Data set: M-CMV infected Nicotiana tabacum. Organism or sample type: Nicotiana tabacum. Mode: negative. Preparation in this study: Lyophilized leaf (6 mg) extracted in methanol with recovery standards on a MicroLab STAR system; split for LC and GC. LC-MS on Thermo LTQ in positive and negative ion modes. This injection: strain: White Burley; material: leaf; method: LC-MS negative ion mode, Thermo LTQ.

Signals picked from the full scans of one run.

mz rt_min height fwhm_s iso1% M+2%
508.0 3.12 7.5e2 3 - -
90.3 3.12 4.5e3 3 - -
146.1 3.12 3.7e3 12 - -
314.6 3.12 7.8e2 10 - -
459.2 3.12 6.2e2 5 - -
550.3 3.12 6.1e2 10 - -
853.2 3.13 3.2e3 2 51 17
317.1 3.13 1.5e3 4 - -
237.0 3.13 1.1e3 5 - -
423.3 3.13 1.1e3 5 - -
409.1 3.13 8.3e2 3 - -
426.3 3.13 7.7e2 5 - -
565.2 3.13 7.5e2 6 - -
493.1 3.13 7.5e2 3 40 -
206.9 3.14 3.0e3 6 - -
214.2 3.14 1.8e3 3 - -
315.0 3.14 1.1e3 6 - -
567.0 3.14 1.1e3 4 - -
645.5 3.14 9.4e2 6 - -
497.3 3.14 6.5e2 5 - -
643.3 3.15 1.5e3 3 48 -
481.2 3.16 4.8e3 6 - -
98.1 3.16 1.7e3 9 - -
393.3 3.16 1.3e3 4 - -
852.4 3.16 8.6e2 3 - -
995.4 3.16 6.5e2 3 - -
366.3 3.16 6.4e2 2 - -
335.2 3.17 5.2e3 2 19 10
777.1 3.17 2.9e3 2 - -
361.3 3.17 2.4e3 3 15 -
425.3 3.17 2.0e3 4 - -
422.1 3.17 1.9e3 3 - -
424.2 3.17 1.3e3 2 - -
316.0 3.17 1.3e3 3 - -
428.3 3.17 1.2e3 3 - -
641.3 3.17 1.1e3 4 49 -
300.2 3.17 1.1e3 4 - -
768.2 3.17 1.0e3 3 51 -
586.3 3.17 9.3e2 3 - -
495.3 3.17 9.2e2 1 51 -
371.3 3.17 8.4e2 4 - -
539.0 3.17 8.4e2 4 30 -
369.2 3.17 8.2e2 3 - -
631.9 3.17 8.1e2 3 - -
771.4 3.17 7.7e2 5 - -
325.9 3.17 5.6e3 3 - -
328.1 3.17 5.2e3 3 32 18
673.3 3.17 5.1e3 2 38 16
754.1 3.17 4.0e3 2 40 -
289.9 3.17 3.9e3 2 25 -
511.1 3.17 3.5e3 2 35 -
939.4 3.17 3.1e3 2 33 17
280.0 3.17 2.5e3 2 - -
770.1 3.17 2.2e3 2 - -
527.2 3.17 2.1e3 3 35 26
327.2 3.17 2.1e3 3 - -
766.0 3.17 2.1e3 3 - -
756.1 3.17 2.0e3 2 - -
764.2 3.17 1.9e3 2 - -
431.3 3.17 1.8e3 2 - -
775.9 3.17 1.5e3 3 - -
750.1 3.17 1.5e3 1 - -
289.1 3.17 1.4e3 3 - -
753.1 3.17 1.4e3 2 - -
305.2 3.17 1.4e3 3 - -
999.6 3.17 1.2e3 2 - -
303.4 3.17 9.9e2 3 - -
342.1 3.17 8.6e2 2 - -
541.1 3.17 8.4e2 5 - -
526.0 3.17 8.3e2 2 - -
525.0 3.17 8.2e2 2 - -
306.1 3.17 7.8e2 5 - -
695.4 3.17 7.3e2 2 63 -
774.9 3.17 7.1e2 3 - -
734.3 3.17 6.3e2 6 - -
509.2 3.18 5.3e3 3 28 -
507.2 3.18 4.3e3 2 19 -
287.8 3.18 3.4e3 2 - -
484.2 3.18 3.1e3 3 - -
429.2 3.18 2.0e3 3 - -
314.0 3.18 1.6e3 2 - -
672.3 3.18 8.3e2 3 - -
542.1 3.18 7.7e2 2 - -
469.3 3.18 7.2e2 11 - -
626.2 3.18 7.2e2 2 - -
539.3 3.18 6.8e2 5 - -
624.0 3.18 5.9e2 3 - -
228.1 3.19 5.3e3 2 - -
656.0 3.19 4.2e3 2 21 23
411.2 3.19 3.6e3 2 28 -
111.2 3.19 2.3e3 13 - -
709.3 3.19 1.4e3 3 52 -
442.4 3.19 1.4e3 3 - -
597.5 3.19 1.3e3 5 - -
912.7 3.19 1.2e3 3 62 -
470.8 3.19 1.0e3 4 - -
307.1 3.19 9.7e2 4 - -
916.0 3.19 7.3e2 1 - -
434.3 3.19 7.2e2 3 - -
961.2 3.19 6.5e2 4 - -
676.0 3.19 6.3e2 5 - -
723.4 3.20 3.9e3 2 30 -
725.4 3.20 3.8e3 2 30 20
670.2 3.20 1.9e3 2 56 -
357.3 3.20 1.2e3 12 - -
543.4 3.20 1.2e3 3 - -
457.1 3.20 1.2e3 2 37 -
570.5 3.20 1.1e3 3 - -
389.5 3.20 1.1e3 5 - -
412.1 3.20 1.1e3 4 - -
762.0 3.20 1.0e3 4 - -
310.1 3.20 6.7e2 2 - -
444.3 3.20 6.6e2 4 - -
321.3 3.20 1.1e3 2 - -
838.7 3.20 8.9e2 4 - -
309.3 3.20 6.3e2 2 - -
686.4 3.21 1.2e3 2 - -
313.2 3.21 1.2e3 4 - -
388.5 3.21 7.2e2 4 - -
317.7 3.21 7.1e2 6 - -
275.2 3.21 6.8e2 4 - -
615.5 3.21 6.2e2 7 - -
467.3 3.22 4.9e3 3 28 -
335.3 3.22 2.5e3 2 - -
684.3 3.22 1.6e3 4 56 -
236.8 3.22 1.3e3 13 - -
475.3 3.22 9.9e2 3 - -
405.1 3.22 8.7e2 3 - -
659.3 3.22 8.0e2 3 - -
399.1 3.22 7.3e2 4 - -
556.5 3.22 6.7e2 7 - -
398.2 3.22 6.2e2 5 - -
765.1 3.23 9.7e2 3 - -
983.3 3.23 7.8e2 3 49 -
477.3 3.23 7.8e2 3 - -
333.2 3.23 6.7e2 3 - -
466.4 3.23 6.7e2 8 - -
720.3 3.24 2.8e3 2 28 21
657.3 3.24 1.4e3 3 - -
618.4 3.24 1.3e3 2 47 -
742.3 3.24 1.2e3 3 48 -
736.3 3.24 1.0e3 3 - -
365.2 3.24 1.0e3 2 - -
346.2 3.24 6.1e2 3 - -
598.1 3.25 5.6e3 4 28 11
571.1 3.25 4.4e3 3 39 -
348.9 3.25 3.0e3 4 - -
693.3 3.25 2.2e3 4 53 -
573.2 3.25 1.8e3 5 40 -
557.3 3.25 1.5e3 3 34 -
981.3 3.25 1.0e3 2 58 -
465.3 3.25 1.0e3 8 - -
616.5 3.25 6.4e2 7 - -
413.2 3.25 3.5e3 3 31 -
96.2 3.25 1.4e3 4 - -
679.6 3.25 6.7e2 10 - -
740.6 3.25 5.9e2 4 - -
451.3 3.26 3.6e3 2 25 -
871.4 3.26 6.2e2 5 - -
373.2 3.27 1.2e3 5 - -
291.0 3.27 8.1e2 6 - -
503.1 3.27 6.9e2 4 - -
821.3 3.28 2.1e3 2 - -
730.4 3.28 1.0e3 2 - -
342.3 3.28 8.5e2 2 - -
403.2 3.28 8.1e2 5 - -
759.5 3.28 6.6e2 6 - -
759.8 3.29 1.1e3 4 40 -
576.6 3.29 9.3e2 7 - -
907.1 3.29 8.6e2 3 79 -
448.4 3.29 7.5e2 8 - -
527.3 3.30 1.9e3 2 - -
86.3 3.30 1.6e3 2 - -
578.2 3.30 1.5e3 7 - -
353.1 3.30 9.8e2 4 - -
502.1 3.30 8.1e2 3 - -
367.2 3.30 6.5e2 4 - -
478.4 3.30 6.3e2 8 - -
369.3 3.30 6.1e2 4 - -
475.3 3.30 3.6e3 3 28 -
415.2 3.31 5.6e3 2 25 -
90.2 3.31 3.3e3 36 - -
545.3 3.31 9.7e2 9 - -
658.8 3.31 9.5e2 3 - -
687.3 3.31 9.4e2 5 47 -
641.2 3.31 7.3e2 13 - -
505.4 3.31 5.9e2 7 - -
521.2 3.32 3.9e3 2 - -
577.3 3.32 3.5e3 6 - -
429.1 3.32 2.5e3 2 - -
625.2 3.32 2.1e3 3 - -
559.4 3.32 1.1e3 2 42 -
493.3 3.32 8.0e2 3 - -
837.4 3.33 5.0e3 2 49 18
401.1 3.33 1.9e3 2 - -
421.3 3.33 1.5e3 2 36 -
323.2 3.33 9.7e2 4 - -
379.2 3.33 9.3e2 3 - -
236.4 3.33 6.8e2 2 - -
206.3 3.34 9.0e2 9 - -
